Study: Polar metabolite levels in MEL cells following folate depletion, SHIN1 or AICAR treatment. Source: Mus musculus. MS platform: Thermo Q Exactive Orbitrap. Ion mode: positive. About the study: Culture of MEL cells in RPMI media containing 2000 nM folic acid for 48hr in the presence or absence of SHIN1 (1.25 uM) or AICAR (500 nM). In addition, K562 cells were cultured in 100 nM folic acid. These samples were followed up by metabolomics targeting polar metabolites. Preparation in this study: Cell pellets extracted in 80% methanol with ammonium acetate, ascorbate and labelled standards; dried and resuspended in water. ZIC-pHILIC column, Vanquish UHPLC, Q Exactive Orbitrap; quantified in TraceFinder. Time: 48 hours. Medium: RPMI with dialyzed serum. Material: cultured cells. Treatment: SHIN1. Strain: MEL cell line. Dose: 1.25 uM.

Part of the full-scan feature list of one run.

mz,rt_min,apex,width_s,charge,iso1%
153.030,3.01,7.9e5,13,-,-
158.045,3.01,7.4e5,23,-,-
233.077,3.01,6.8e5,16,-,-
217.071,3.01,5.7e5,14,-,-
168.066,3.01,4.9e5,16,-,-
135.085,3.01,4.5e5,14,-,-
184.097,3.01,3.8e5,9,-,-
816.700,3.01,3.3e5,11,-,-
317.098,3.01,3.2e5,33,-,-
347.120,3.01,3.2e5,11,-,-
288.135,3.01,3.2e5,10,-,-
186.059,3.01,2.9e5,13,-,-
279.091,3.01,2.8e5,16,-,-
184.073,3.01,2.4e5,7,-,-
736.576,3.01,2.3e5,6,-,-
143.082,3.04,1.2e6,32,-,-
288.071,3.04,8.5e5,27,-,-
503.132,3.04,6.9e5,9,1,12
238.083,3.04,6.5e5,16,-,-
128.107,3.04,4.0e5,26,-,-
274.104,3.04,3.8e5,9,-,-
541.083,3.04,3.5e5,10,-,-
156.079,3.04,3.4e5,6,-,-
577.133,3.04,3.2e5,7,-,-
130.159,3.04,2.6e5,7,-,-
87.400,3.04,2.5e5,6,-,-
326.108,3.04,2.3e5,6,-,-
314.181,3.04,2.6e5,17,-,-
183.040,3.06,1.3e6,24,-,-
115.050,3.06,9.6e5,17,-,-
452.121,3.06,9.3e5,4,-,-
442.064,3.06,8.1e5,7,-,-
468.116,3.06,8.0e5,3,-,-
465.043,3.06,7.3e5,4,-,-
229.046,3.06,7.1e5,17,-,-
460.087,3.06,6.9e5,8,1,8
276.072,3.06,5.3e5,21,-,-
434.110,3.06,4.8e5,11,-,-
273.120,3.06,4.6e5,7,-,-
459.035,3.06,4.3e5,7,1,8
207.050,3.06,4.0e5,6,-,-
310.113,3.06,3.6e5,19,-,-
481.017,3.06,3.5e5,4,-,-
244.101,3.06,3.5e5,14,-,-
226.180,3.06,3.3e5,7,-,-
420.095,3.06,3.2e5,6,-,-
81.017,3.06,3.1e5,6,-,-
724.527,3.06,2.8e5,7,-,-
362.108,3.06,2.7e5,24,-,-
333.006,3.06,2.6e5,10,-,-
261.072,3.06,2.5e5,4,-,-
451.124,3.06,2.3e5,4,-,-
335.109,3.06,2.3e5,20,-,-
454.136,3.07,8.3e5,10,-,-
372.040,3.07,2.8e5,11,-,-
202.071,3.09,2.1e6,29,-,-
289.056,3.09,1.7e6,17,1,15
229.032,3.09,1.1e6,10,-,-
242.064,3.09,9.1e5,24,-,-
295.114,3.09,8.4e5,17,-,-
368.119,3.09,8.2e5,19,-,-
327.054,3.09,7.9e5,13,-,-
346.077,3.09,7.9e5,16,-,-
226.046,3.09,6.7e5,23,-,-
542.080,3.09,6.6e5,10,1,32
406.028,3.09,6.3e5,10,1,8
309.129,3.09,4.5e5,11,-,-
340.124,3.09,4.3e5,14,-,-
524.143,3.09,4.0e5,9,-,-
362.072,3.09,3.8e5,24,-,-
391.085,3.09,3.4e5,24,-,-
338.108,3.09,3.2e5,13,-,-
286.104,3.09,3.2e5,19,-,-
129.066,3.09,3.0e5,16,-,-
257.113,3.09,2.8e5,11,-,-
336.093,3.09,2.5e5,21,-,-
390.102,3.09,2.4e5,17,-,-
464.102,3.09,2.2e5,9,-,-
134.045,3.11,2.0e6,11,-,-
180.077,3.11,2.0e6,14,-,-
245.113,3.11,1.7e6,20,-,-
509.130,3.11,1.0e6,9,-,-
239.176,3.11,9.1e5,17,-,-
527.153,3.11,8.3e5,7,1,31
170.056,3.11,7.9e5,11,-,-
297.101,3.11,6.5e5,17,-,-
109.040,3.11,6.5e5,10,-,-
186.076,3.11,6.0e5,21,-,-
231.061,3.11,5.9e5,20,-,-
539.141,3.11,5.9e5,7,-,-
216.070,3.11,5.8e5,23,-,-
386.129,3.11,5.1e5,15,-,-
233.066,3.11,4.9e5,14,-,-
223.069,3.11,4.6e5,11,-,-
367.135,3.11,4.5e5,18,-,-
116.071,3.11,4.4e5,26,-,-
265.103,3.11,4.3e5,10,-,-
466.137,3.11,4.1e5,11,-,-
557.164,3.11,3.9e5,6,-,-
286.091,3.11,3.9e5,27,-,-
424.090,3.11,3.7e5,16,-,-
321.129,3.11,3.5e5,18,-,-
415.117,3.11,3.3e5,16,-,-
388.088,3.11,3.2e5,20,-,-
740.523,3.11,3.2e5,14,-,-
339.345,3.11,3.0e5,34,-,-
270.061,3.11,2.8e5,7,-,-
341.119,3.11,2.7e5,6,-,-
526.158,3.11,2.4e5,9,-,-
400.072,3.11,2.4e5,20,-,-
540.138,3.11,2.1e6,9,1,22
187.108,3.13,1.3e6,14,-,-
277.119,3.13,9.8e5,15,-,-
264.072,3.13,9.2e5,17,-,-
167.093,3.13,5.9e5,13,-,-
235.081,3.13,5.8e5,13,-,-
311.109,3.13,5.4e5,11,-,-
277.103,3.13,4.8e5,23,-,-
159.077,3.13,4.5e5,39,-,-
612.158,3.13,4.2e5,7,-,-
324.129,3.13,3.4e5,13,-,-
363.103,3.13,2.5e5,7,-,-
173.092,3.16,4.6e5,23,-,-
334.094,3.16,4.5e5,12,-,-
97.076,3.16,3.5e5,11,-,-
374.072,3.16,2.5e5,14,-,-
405.119,3.18,1.3e6,10,-,-
97.040,3.18,1.0e6,11,-,-
405.132,3.18,6.2e5,10,-,-
292.066,3.18,4.5e5,16,-,-
325.124,3.18,3.7e5,9,-,-
88.039,3.18,3.7e5,24,-,-
297.108,3.18,3.6e5,13,-,-
282.109,3.18,3.3e5,21,-,-
177.059,3.18,3.3e5,14,-,-
509.093,3.18,2.6e5,10,-,-
102.044,3.18,2.5e5,6,-,-
148.061,3.18,2.5e5,9,-,-
354.148,3.18,2.4e5,7,-,-
274.112,3.18,2.3e5,7,-,-
272.124,3.19,1.2e6,17,1,21
428.097,3.19,5.1e5,10,-,-
170.093,3.21,1.4e6,19,-,-
130.050,3.21,1.4e6,26,-,-
144.982,3.21,1.3e6,17,-,-
200.072,3.21,1.1e6,11,-,-
216.087,3.21,8.8e5,21,-,-
142.620,3.21,8.2e5,19,-,-
291.119,3.21,7.9e5,33,-,-
140.082,3.21,7.4e5,13,-,-
426.125,3.21,6.1e5,17,-,-
272.040,3.21,5.9e5,20,-,-
601.102,3.21,5.8e5,19,-,-
146.981,3.21,5.4e5,16,-,-
510.090,3.21,5.3e5,10,1,33
350.108,3.21,4.4e5,19,-,-
241.082,3.21,4.1e5,37,-,-
213.099,3.21,4.0e5,29,-,-
227.103,3.21,3.8e5,26,-,-
498.146,3.21,3.8e5,13,-,-
596.146,3.21,3.7e5,14,-,-
124.039,3.21,3.6e5,13,-,-
322.077,3.21,3.6e5,17,-,-
431.080,3.21,3.3e5,15,-,-
196.108,3.21,2.9e5,9,-,-
374.120,3.21,2.4e5,16,-,-
353.119,3.21,2.3e5,6,-,-
214.069,3.23,2.0e6,13,-,-
180.087,3.23,1.8e6,13,-,-
217.087,3.23,9.8e5,10,-,-
193.084,3.23,8.4e5,11,-,-
419.147,3.23,5.6e5,10,1,10
199.108,3.23,5.3e5,16,-,-
148.097,3.23,5.2e5,14,-,-
230.103,3.23,4.4e5,17,-,-
175.072,3.23,3.6e5,19,-,-
188.092,3.23,3.4e5,16,-,-
72.044,3.23,3.4e5,11,-,-
339.140,3.23,3.1e5,13,-,-
806.569,3.23,3.0e5,11,-,-
298.113,3.23,2.4e5,9,-,-
749.621,3.23,2.3e5,6,-,-
259.093,3.23,1.6e6,25,-,-
355.064,3.23,1.4e6,15,1,26
261.061,3.23,1.1e6,14,-,-
306.082,3.23,9.5e5,14,-,-
495.126,3.25,2.0e6,7,1,23
295.064,3.25,1.7e6,11,-,-
391.103,3.25,1.4e6,10,-,-
390.156,3.25,1.3e6,7,-,-
204.087,3.25,1.1e6,31,-,-
494.130,3.25,9.8e5,7,-,-
114.055,3.25,9.4e5,17,-,-
299.087,3.25,9.1e5,26,1,6
235.101,3.25,7.9e5,23,-,-
248.113,3.25,7.4e5,29,-,-
236.077,3.25,6.8e5,26,-,-
340.132,3.25,6.4e5,6,-,-
146.081,3.25,5.1e5,10,-,-
400.153,3.25,4.8e5,9,-,-
374.038,3.25,4.6e5,10,-,-
385.141,3.25,4.4e5,9,-,-
161.092,3.25,4.3e5,14,-,-
84.044,3.25,3.3e5,14,-,-
130.159,3.25,3.0e5,10,-,-
170.118,3.25,3.0e5,16,-,-
678.507,3.25,2.8e5,6,-,-
355.135,3.25,2.4e5,7,-,-
236.113,3.25,2.4e5,11,-,-
483.151,3.26,2.3e5,7,-,-
184.108,3.28,1.5e6,14,-,-
386.138,3.28,1.4e6,8,1,21
484.147,3.28,9.1e5,8,1,20
198.076,3.28,8.1e5,20,-,-
364.105,3.28,6.5e5,10,-,-
318.135,3.28,6.3e5,7,-,-
200.103,3.28,6.2e5,21,-,-
469.184,3.28,5.6e5,7,-,-
192.157,3.28,5.0e5,6,-,-
414.081,3.28,4.7e5,11,-,-
511.159,3.28,3.8e5,9,1,19
378.120,3.28,2.8e5,14,-,-
775.603,3.28,2.6e5,7,-,-
532.077,3.28,2.6e5,7,-,-
430.056,3.28,2.4e5,7,-,-
327.082,3.28,2.4e5,13,-,-
401.100,3.28,2.3e5,7,-,-
312.136,3.28,2.2e5,9,-,-
413.134,3.28,2.2e5,9,-,-
384.157,3.28,1.7e6,11,1,19
541.205,3.28,2.9e5,7,-,-
279.135,3.30,5.8e5,15,-,-
372.107,3.30,5.0e5,8,-,-
556.168,3.30,4.5e5,7,-,-
318.042,3.30,4.0e5,11,-,-
187.062,3.30,3.9e5,6,-,-
359.126,3.30,3.2e5,10,-,-
299.105,3.31,8.7e5,7,-,-
278.104,3.32,1.9e6,9,1,11
398.146,3.32,1.1e6,10,1,16
126.055,3.32,5.4e5,11,-,-
507.168,3.32,4.4e5,7,-,-
277.108,3.32,3.3e5,9,-,-
387.071,3.33,5.4e5,15,-,-
383.161,3.33,4.2e5,10,-,-
374.092,3.33,2.4e5,9,-,-
137.035,3.35,2.0e6,17,-,-
500.178,3.35,1.7e6,10,1,14
453.103,3.35,1.5e6,9,-,-
209.053,3.35,1.3e6,14,-,-
508.164,3.35,8.2e5,7,1,18
226.092,3.35,8.0e5,21,-,-
427.161,3.35,7.6e5,7,-,-
408.114,3.35,6.6e5,24,-,-
188.069,3.35,5.8e5,13,-,-
470.131,3.35,5.3e5,9,-,-
499.182,3.35,4.6e5,7,-,-
486.089,3.35,4.3e5,12,-,-
287.099,3.35,4.1e5,13,-,-
165.014,3.35,3.9e5,17,-,-
318.099,3.35,3.9e5,11,-,-
532.131,3.35,3.4e5,9,-,-
768.589,3.35,3.4e5,7,-,-
397.150,3.35,3.3e5,9,-,-
760.619,3.35,3.0e5,10,-,-
442.136,3.35,2.8e5,17,-,-
302.135,3.35,2.8e5,26,-,-
485.093,3.35,2.7e5,7,-,-
422.147,3.35,2.6e5,10,-,-
172.116,3.35,2.6e5,11,-,-
326.049,3.35,2.3e5,19,-,-
542.153,3.35,2.3e5,10,-,-
344.114,3.35,1.0e6,10,-,-
540.154,3.35,4.2e5,7,-,-
508.077,3.35,4.1e5,13,-,-
285.072,3.37,2.0e6,21,1,15
381.119,3.37,1.3e6,16,-,-
339.108,3.37,8.9e5,9,-,-
345.060,3.37,6.3e5,10,-,-
254.037,3.37,5.1e5,14,-,-
350.038,3.37,4.5e5,15,-,-
206.103,3.37,4.5e5,23,-,-
185.084,3.37,3.9e5,10,-,-
243.061,3.37,3.4e5,9,-,-
253.128,3.37,2.6e5,9,-,-
446.158,3.37,2.4e5,11,-,-
194.084,3.40,9.5e5,20,-,-
266.114,3.40,4.1e5,14,-,-
396.130,3.40,4.1e5,14,-,-
131.034,3.40,3.3e5,14,-,-
539.158,3.40,2.5e5,11,-,-
370.105,3.40,4.5e5,15,-,-
412.126,3.40,2.7e5,21,-,-
261.072,3.40,2.5e5,16,-,-
284.233,3.40,2.3e5,17,-,-
208.082,3.42,1.7e6,23,-,-
435.055,3.42,1.3e6,16,-,-
293.103,3.42,8.2e5,9,-,-
352.121,3.42,7.2e5,15,-,-
177.057,3.42,5.2e5,17,-,-
221.077,3.42,4.5e5,19,-,-
586.145,3.42,3.8e5,10,-,-
451.029,3.42,3.1e5,13,-,-
132.085,3.42,2.9e5,6,-,-
353.160,3.42,2.6e5,4,-,-
392.136,3.42,2.5e5,10,-,-
229.155,3.42,2.5e5,9,-,-
187.041,3.42,2.3e5,9,-,-
303.071,3.42,2.3e5,13,-,-
275.124,3.42,5.0e5,17,-,-
345.079,3.42,3.3e5,10,-,-
588.139,3.44,1.8e6,14,1,31
215.016,3.44,1.8e6,17,-,-
255.034,3.44,1.8e6,16,-,-
587.142,3.44,1.6e6,14,-,-
326.109,3.44,1.4e6,10,-,-
326.105,3.44,1.4e6,14,-,-
277.016,3.44,1.3e6,14,-,-
276.077,3.44,1.1e6,13,-,-
244.093,3.44,1.0e6,14,-,-
340.123,3.44,9.0e5,15,-,-
126.066,3.44,8.9e5,13,-,-
373.055,3.44,8.9e5,14,1,10
354.156,3.44,8.8e5,14,-,-
482.172,3.44,7.0e5,12,-,-
434.058,3.44,6.9e5,16,-,-
404.103,3.44,5.8e5,13,-,-
273.060,3.44,5.6e5,15,-,-
347.054,3.44,5.4e5,7,-,-
147.077,3.44,4.5e5,21,-,-
451.007,3.44,4.3e5,9,-,-
159.046,3.44,4.0e5,10,-,-
253.067,3.44,3.8e5,17,-,-
255.171,3.44,3.6e5,7,-,-
290.020,3.44,2.9e5,14,-,-
766.537,3.44,2.8e5,23,-,-
144.029,3.44,2.8e5,13,-,-
495.163,3.44,2.8e5,14,-,-
481.148,3.44,2.8e5,10,-,-
386.129,3.44,2.7e5,4,-,-
372.059,3.44,2.4e5,9,-,-
642.204,3.44,2.2e5,6,-,-
326.141,3.45,3.6e5,11,-,-
292.990,3.45,2.4e5,7,-,-
249.078,3.47,1.1e6,16,-,-
172.024,3.47,9.4e5,24,-,-
231.067,3.47,8.0e5,14,-,-
219.067,3.47,6.9e5,13,-,-
109.040,3.47,5.9e5,27,-,-
237.023,3.47,4.4e5,16,-,-
152.064,3.47,4.3e5,9,-,-
276.020,3.47,4.0e5,16,-,-
234.077,3.47,3.9e5,27,-,-
141.036,3.47,3.6e5,11,-,-
438.177,3.47,3.1e5,10,-,-
452.138,3.47,2.6e5,9,-,-
436.058,3.47,2.4e5,16,-,-
91.039,3.47,2.3e5,7,-,-
771.609,3.47,2.2e5,10,-,-
439.173,3.47,1.1e6,13,-,-
278.076,3.47,5.1e5,11,-,-
389.029,3.47,2.9e5,11,-,-
290.093,3.49,1.9e6,13,-,-
275.088,3.49,1.7e6,14,1,15
137.071,3.49,1.0e6,14,-,-
220.101,3.49,1.0e6,33,-,-
121.076,3.49,9.9e5,23,-,-
330.084,3.49,9.4e5,13,-,-
428.107,3.49,8.7e5,14,-,-
129.036,3.49,6.2e5,17,-,-
334.077,3.49,5.9e5,23,-,-
463.137,3.49,5.1e5,12,-,-
232.045,3.49,4.1e5,10,-,-
289.066,3.49,4.0e5,21,-,-
414.105,3.49,3.7e5,13,-,-
378.084,3.49,3.6e5,16,-,-
427.137,3.49,3.5e5,14,-,-
164.092,3.49,3.2e5,9,-,-
446.109,3.49,3.1e5,7,-,-
201.057,3.49,3.0e5,9,-,-
323.082,3.49,2.9e5,6,-,-
295.102,3.49,2.9e5,10,-,-
783.571,3.49,2.8e5,6,-,-
489.120,3.49,2.6e5,10,-,-
114.055,3.49,2.5e5,9,-,-
81.530,3.49,2.5e5,9,-,-
421.109,3.49,2.4e5,6,-,-
730.573,3.49,2.3e5,9,-,-
749.622,3.49,2.3e5,6,-,-
346.058,3.49,2.2e5,7,-,-
385.105,3.49,2.2e5,11,-,-
203.067,3.51,2.1e6,17,-,-
501.170,3.51,1.8e6,12,1,26
185.084,3.51,1.4e6,10,-,-
190.035,3.51,1.0e6,24,-,-
139.087,3.51,8.0e5,13,-,-
236.998,3.51,7.5e5,26,-,-
205.082,3.51,6.8e5,40,-,-
289.122,3.51,4.8e5,12,-,-
526.139,3.51,4.5e5,14,-,-
